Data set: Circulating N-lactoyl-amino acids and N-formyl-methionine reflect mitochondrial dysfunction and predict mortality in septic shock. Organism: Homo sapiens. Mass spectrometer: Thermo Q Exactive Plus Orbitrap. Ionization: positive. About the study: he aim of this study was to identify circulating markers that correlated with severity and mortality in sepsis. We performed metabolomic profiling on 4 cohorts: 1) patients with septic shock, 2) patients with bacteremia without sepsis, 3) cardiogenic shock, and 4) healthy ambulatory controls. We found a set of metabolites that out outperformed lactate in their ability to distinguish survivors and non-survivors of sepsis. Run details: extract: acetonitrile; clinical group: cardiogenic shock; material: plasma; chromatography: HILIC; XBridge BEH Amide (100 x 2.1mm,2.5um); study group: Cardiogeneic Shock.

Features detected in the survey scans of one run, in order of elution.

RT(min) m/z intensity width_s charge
4.81 246.109 3.4e5 6 -
4.81 246.095 3.3e5 7 -
4.81 241.080 2.6e5 6 -
4.81 349.073 2.2e5 6 -
4.81 390.105 2.2e5 5 -
4.81 221.076 2.1e5 6 -
4.81 408.074 1.8e5 5 -
4.81 205.097 1.4e5 11 -
4.81 495.076 1.3e5 5 -
4.81 219.097 9.5e4 11 -
4.81 339.141 8.1e4 7 -
4.81 150.055 7.9e4 6 -
4.81 281.030 6.3e4 5 -
4.81 189.124 4.8e4 6 -
4.83 372.067 8.5e5 6 -
4.83 407.076 2.3e5 7 -
4.83 144.009 2.2e5 5 -
4.83 223.966 2.1e5 5 -
4.83 337.109 2.1e5 6 -
4.83 280.087 2.1e5 6 -
4.83 90.091 1.7e5 14 -
4.83 187.108 1.5e5 7 -
4.83 242.113 1.5e5 5 -
4.83 224.113 1.4e5 6 -
4.83 383.058 1.4e5 7 -
4.83 319.100 1.4e5 6 -
4.83 213.085 9.5e4 6 -
4.83 245.150 7.8e4 13 -
4.83 120.011 7.3e4 9 -
4.83 144.066 6.3e4 12 -
4.83 172.097 5.0e4 11 -
4.85 328.103 9.2e5 6 1
4.85 386.156 8.8e5 5 -
4.85 201.984 7.4e5 7 -
4.85 119.084 7.1e5 7 -
4.85 136.043 6.8e5 7 -
4.85 188.103 6.6e5 7 -
4.85 80.050 4.8e5 11 -
4.85 475.192 4.7e5 6 -
4.85 147.076 2.9e5 8 -
4.85 169.058 2.6e5 6 -
4.85 319.063 2.2e5 6 -
4.85 118.130 1.6e5 8 -
4.85 110.060 1.5e5 6 -
4.85 175.071 1.5e5 6 -
4.85 337.142 1.3e5 7 -
4.85 387.150 9.8e4 5 -
4.85 373.161 9.0e4 7 -
4.85 96.081 7.7e4 6 -
4.85 572.235 6.9e4 8 -
4.85 97.040 6.9e4 16 -
4.85 225.207 5.5e4 8 -
4.85 90.055 5.3e4 12 -
4.85 157.061 5.2e4 9 -
4.85 159.064 5.0e4 8 -
4.87 74.024 6.9e5 7 -
4.87 129.066 3.6e5 11 -
4.87 98.035 3.4e5 9 -
4.87 485.163 3.2e5 6 -
4.87 162.050 2.9e5 6 -
4.87 307.096 2.7e5 5 -
4.87 155.082 2.4e5 6 -
4.87 115.062 2.4e5 11 -
4.87 118.128 2.3e5 8 -
4.87 159.113 1.8e5 13 -
4.87 453.117 1.6e5 5 -
4.87 161.094 1.5e5 6 -
4.87 73.078 1.4e5 6 -
4.87 557.125 1.1e5 5 -
4.87 477.213 1.1e5 12 -
4.87 118.105 1.1e5 8 -
4.87 237.087 9.5e4 12 -
4.87 315.105 9.3e4 5 -
4.87 135.081 7.1e4 9 -
4.87 222.097 6.6e4 9 -
4.87 234.027 6.0e4 5 -
4.87 146.060 5.9e4 8 -
4.87 146.980 5.8e4 9 -
4.87 205.086 5.8e4 9 -
4.87 422.010 5.0e4 6 -
4.87 186.076 4.9e4 8 -
4.87 117.995 4.2e4 5 -
4.87 211.144 4.1e4 6 -
4.89 493.130 4.9e5 6 -
4.89 315.127 2.8e5 7 -
4.89 159.071 1.7e5 8 -
4.89 601.266 1.4e5 5 -
4.89 224.095 9.2e4 8 -
4.89 228.098 8.9e4 5 -
4.89 191.139 8.0e4 7 -
4.89 140.071 7.4e4 7 -
4.89 145.061 7.0e4 7 -
4.89 113.071 6.2e4 9 -
4.89 194.103 5.6e4 8 -
4.91 398.033 1.1e6 7 -
4.91 251.037 1.0e6 6 -
4.91 773.078 9.4e5 5 -
4.91 108.012 5.5e5 7 -
4.91 167.049 4.9e5 6 -
4.91 158.081 4.8e5 6 -
4.91 218.092 4.2e5 6 -
4.91 130.050 4.1e5 6 -
4.91 273.019 3.8e5 7 -
4.91 795.059 3.1e5 6 1
4.91 127.021 2.9e5 5 -
4.91 618.145 2.8e5 5 -
4.91 143.049 2.6e5 5 -
4.91 648.062 2.6e5 5 -
4.91 670.045 2.0e5 5 1
4.91 501.066 1.7e5 5 -
4.91 376.051 1.6e5 5 -
4.91 127.019 1.5e5 6 -
4.91 120.102 1.4e5 8 -
4.91 817.041 1.4e5 6 1
4.91 400.028 1.3e5 6 -
4.91 187.071 1.2e5 5 -
4.91 176.092 1.0e5 6 -
4.91 301.118 1.0e5 9 -
4.91 283.082 9.7e4 5 -
4.91 134.081 9.3e4 9 -
4.91 149.007 7.7e4 7 -
4.91 115.051 5.5e4 9 -
4.91 87.055 5.4e4 7 -
4.93 381.106 3.4e5 6 1
4.93 114.055 3.1e5 8 -
4.93 545.030 2.9e5 7 -
4.93 294.155 2.6e5 6 -
4.93 184.091 2.3e5 6 -
4.93 322.157 2.2e5 7 -
4.93 397.080 2.2e5 6 -
4.93 163.978 2.0e5 8 -
4.93 300.175 1.8e5 5 -
4.93 198.074 1.6e5 5 -
4.93 567.012 1.3e5 7 -
4.93 692.027 9.1e4 5 -
4.93 153.066 7.9e4 13 -
4.93 197.053 7.0e4 9 -
4.93 328.067 6.5e4 6 -
4.93 132.066 5.5e4 7 -
4.93 143.082 5.1e4 7 -
4.95 239.091 5.7e5 9 -
4.95 420.015 5.3e5 8 -
4.95 295.058 3.7e5 6 -
4.95 316.137 3.2e5 7 -
4.95 441.997 2.4e5 9 -
4.95 125.071 2.2e5 8 -
4.95 180.102 2.2e5 8 -
4.95 220.118 1.1e5 5 -
4.95 588.994 8.9e4 7 -
4.95 436.143 6.9e4 8 -
4.95 92.037 6.3e4 16 -
4.95 89.071 5.6e4 11 -
4.95 97.076 4.4e4 12 -
4.97 205.121 1.2e6 6 -
4.97 202.144 8.0e5 6 -
4.97 229.124 7.1e5 7 -
4.97 102.091 4.4e5 35 -
4.97 220.004 3.5e5 6 -
4.97 185.960 3.0e5 9 -
4.97 208.140 2.6e5 7 -
4.97 100.112 2.5e5 7 -
4.97 295.000 2.5e5 16 -
4.97 463.979 2.4e5 7 -
4.97 242.079 2.3e5 5 -
4.97 350.049 1.6e5 13 -
4.97 143.118 1.4e5 11 -
4.97 244.111 1.3e5 6 -
4.97 332.956 1.2e5 5 -
4.99 146.081 3.9e5 7 -
4.99 230.152 2.6e5 5 -
4.99 347.218 2.1e5 5 -
4.99 273.131 1.8e5 5 -
4.99 254.111 1.7e5 8 -
4.99 100.076 1.6e5 27 -
4.99 200.997 8.1e4 14 -
5.01 84.081 7.1e5 9 -
5.01 246.095 6.4e5 5 -
5.01 316.983 5.5e5 8 -
5.01 167.032 4.7e5 8 -
5.01 226.012 3.7e5 6 -
5.01 252.115 3.5e5 5 -
5.01 188.176 2.7e5 15 -
5.01 95.060 2.6e5 8 -
5.01 184.058 1.6e5 5 -
5.01 372.066 1.1e5 5 -
5.01 87.047 4.3e4 9 -
5.03 213.063 8.4e5 5 -
5.03 233.063 6.7e5 7 -
5.03 167.074 6.7e5 9 -
5.03 251.137 6.2e5 7 -
5.03 208.095 6.0e5 7 -
5.03 162.113 3.5e5 7 -
5.03 490.070 2.8e5 5 -
5.03 430.161 2.6e5 12 -
5.03 179.079 2.2e5 5 -
5.03 263.067 2.0e5 5 -
5.03 286.120 1.9e5 5 -
5.03 501.198 1.8e5 10 -
5.03 386.124 1.4e5 12 -
5.03 184.094 1.4e5 7 -
